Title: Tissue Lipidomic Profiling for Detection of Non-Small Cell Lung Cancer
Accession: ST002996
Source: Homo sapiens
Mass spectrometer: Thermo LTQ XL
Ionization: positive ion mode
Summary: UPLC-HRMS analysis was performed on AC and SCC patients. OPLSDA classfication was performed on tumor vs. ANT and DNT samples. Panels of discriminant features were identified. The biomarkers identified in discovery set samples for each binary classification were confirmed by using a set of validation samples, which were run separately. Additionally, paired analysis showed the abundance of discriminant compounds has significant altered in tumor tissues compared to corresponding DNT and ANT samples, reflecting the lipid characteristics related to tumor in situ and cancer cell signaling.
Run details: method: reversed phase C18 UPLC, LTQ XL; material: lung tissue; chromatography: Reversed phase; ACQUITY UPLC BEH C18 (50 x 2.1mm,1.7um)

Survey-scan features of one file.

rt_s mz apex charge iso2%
7 471.452 3.5e5 - -
12 102.132 8.9e5 - -
16 239.225 4.9e5 - -
17 485.468 2.6e5 - -
26 413.267 1.0e6 - -
27 204.115 2.3e6 - -
27 729.414 2.3e6 - -
27 332.095 2.1e6 - -
27 162.107 1.9e6 - -
27 360.150 1.2e6 - -
27 230.096 1.1e6 - -
27 301.141 1.0e6 - -
27 147.121 9.4e5 - -
27 150.112 9.4e5 - -
27 310.113 7.7e5 - -
29 136.048 3.0e6 - -
29 196.984 2.8e6 - -
29 104.111 2.7e6 - -
29 174.039 2.7e6 - -
29 114.893 2.7e6 - -
29 178.009 2.7e6 - -
29 202.144 2.5e6 - -
29 242.079 2.4e6 - -
29 344.228 2.4e6 - -
29 497.236 2.4e6 - -
29 388.254 2.3e6 - -
29 280.092 2.2e6 - -
29 105.104 2.2e6 - -
29 192.999 2.1e6 - -
29 154.059 2.0e6 - -
29 381.079 1.9e6 - -
29 432.280 1.9e6 - -
29 104.112 1.6e6 - -
29 190.013 1.6e6 - -
29 204.132 1.5e6 - -
29 172.094 1.5e6 - -
29 242.019 1.5e6 - -
29 133.061 1.5e6 - -
29 120.003 1.4e6 - -
29 199.991 1.4e6 - -
29 178.134 1.4e6 - -
29 165.055 1.3e6 - -
29 476.306 1.3e6 - -
29 104.103 1.2e6 - -
29 217.166 1.2e6 - -
29 585.288 1.2e6 - -
29 198.085 1.2e6 - -
29 205.068 1.0e6 - -
29 177.000 9.7e5 - -
29 128.018 9.4e5 - -
29 446.057 9.2e5 - -
29 167.032 8.4e5 - -
29 284.099 7.8e5 - -
29 167.154 6.8e5 - -
29 138.053 6.5e5 - -
29 189.123 6.4e5 - -
29 119.049 5.8e5 - -
29 129.066 5.8e5 - -
30 188.071 2.9e6 - -
30 219.083 2.7e6 - -
30 264.196 2.7e6 - -
30 229.154 2.6e6 - -
30 296.066 2.5e6 - -
30 233.165 2.4e6 - -
30 207.050 2.3e6 - -
30 136.076 1.9e6 - -
30 178.059 1.8e6 - -
30 172.133 1.8e6 - -
30 235.057 1.8e6 - -
30 213.075 1.8e6 - -
30 209.092 1.8e6 - -
30 245.954 1.7e6 - -
30 148.112 1.7e6 - -
30 200.041 1.7e6 - -
30 163.978 1.7e6 - -
30 134.027 1.7e6 - -
30 106.050 1.7e6 - -
30 126.128 1.7e6 - -
30 239.149 1.6e6 - -
30 152.022 1.6e6 - -
30 300.202 1.5e6 - -
30 194.115 1.5e6 - -
30 133.032 1.5e6 - -
30 212.118 1.4e6 - -
30 274.140 1.4e6 - -
30 283.175 1.4e6 - -
30 285.100 1.4e6 - -
30 205.097 1.3e6 - -
30 304.212 1.2e6 - -
30 215.965 1.2e6 - -
30 269.088 1.2e6 - -
30 283.019 1.2e6 - -
30 162.118 1.1e6 - -
30 231.074 1.1e6 - -
30 188.128 1.1e6 - -
30 388.235 1.0e6 - -
30 216.014 1.0e6 - -
30 192.065 8.3e5 - -
30 192.123 7.9e5 - -
30 162.122 7.2e5 - -
30 170.092 7.2e5 - -
30 348.069 6.8e5 - -
30 176.103 6.7e5 - -
30 129.102 6.1e5 - -
32 334.295 2.8e6 - -
32 227.175 2.4e6 - -
32 204.113 2.4e6 - -
32 134.045 2.1e6 - -
32 176.128 2.0e6 - -
32 204.133 1.8e6 - -
32 306.264 1.8e6 - -
32 169.095 1.6e6 - -
32 189.135 1.6e6 - -
32 241.155 1.5e6 - -
32 312.252 1.4e6 - -
32 315.133 1.4e6 - -
32 247.144 1.4e6 - -
32 110.072 1.3e6 - -
32 203.140 1.2e6 - -
32 286.201 1.0e6 - -
32 357.249 1.0e6 - -
32 186.112 9.8e5 - -
32 163.110 9.1e5 - -
32 226.180 8.9e5 - -
32 257.222 8.6e5 - -
32 102.056 8.2e5 - -
32 260.172 7.8e5 - -
32 185.990 7.7e5 - -
32 130.098 7.6e5 - -
32 205.101 7.5e5 - -
32 186.149 7.1e5 - -
32 204.110 6.6e5 - -
32 366.204 5.8e5 - -
32 244.165 4.8e5 - -
34 126.103 2.9e6 - -
34 171.149 2.5e6 - -
34 570.246 2.5e6 - -
34 554.271 2.3e6 - -
34 350.208 1.8e6 - -
34 121.065 1.7e6 - -
34 214.180 1.7e6 - -
34 142.026 1.5e6 - -
34 334.235 1.2e6 - -
34 369.169 1.2e6 - -
34 281.102 1.1e6 - -
34 326.208 1.0e6 - -
34 151.112 7.6e5 - -
34 175.148 7.3e5 - -
34 193.159 7.1e5 - -
34 133.101 6.3e5 - -
35 429.068 2.3e6 - -
35 449.052 2.2e6 - -
35 312.229 2.2e6 - -
35 192.138 1.8e6 - -
35 472.360 1.8e6 - -
35 342.264 1.7e6 - -
35 336.250 1.4e6 - -
35 488.334 1.3e6 - -
35 241.031 1.3e6 - -
35 494.404 1.3e6 - -
35 851.396 1.2e6 - -
35 360.274 1.1e6 - -
35 211.169 7.6e5 - -
35 269.128 7.0e5 - -
35 148.079 6.4e5 - -
35 292.226 5.5e5 - -
37 135.081 2.9e6 - -
37 327.007 2.5e6 - -
37 352.224 2.0e6 1 -
37 295.117 1.7e6 - -
37 397.201 1.7e6 - -
37 329.005 1.4e6 - -
37 386.290 1.3e6 - -
37 591.086 1.1e6 - -
37 583.254 1.1e6 - -
37 593.084 9.2e5 - -
37 102.124 8.8e5 - -
37 291.242 8.8e5 - -
37 109.076 7.7e5 - -
39 244.263 2.5e6 - -
39 343.295 1.4e6 - -
39 172.169 1.4e6 - -
39 314.269 1.1e6 - -
39 201.164 8.8e5 - -
39 412.305 8.4e5 - -
39 354.239 8.0e5 - -
39 555.526 7.7e5 - -
39 219.174 7.5e5 - -
39 208.082 6.7e5 - -
39 561.315 4.7e5 - -
39 272.295 4.2e5 - -
39 124.087 4.1e5 - -
39 252.232 3.6e5 - -
40 394.295 2.9e6 - -
40 388.305 2.7e6 - -
40 397.269 2.6e6 - -
40 358.295 2.1e6 - -
40 256.263 2.0e6 - -
40 221.117 1.4e6 - -
40 332.198 1.2e6 - -
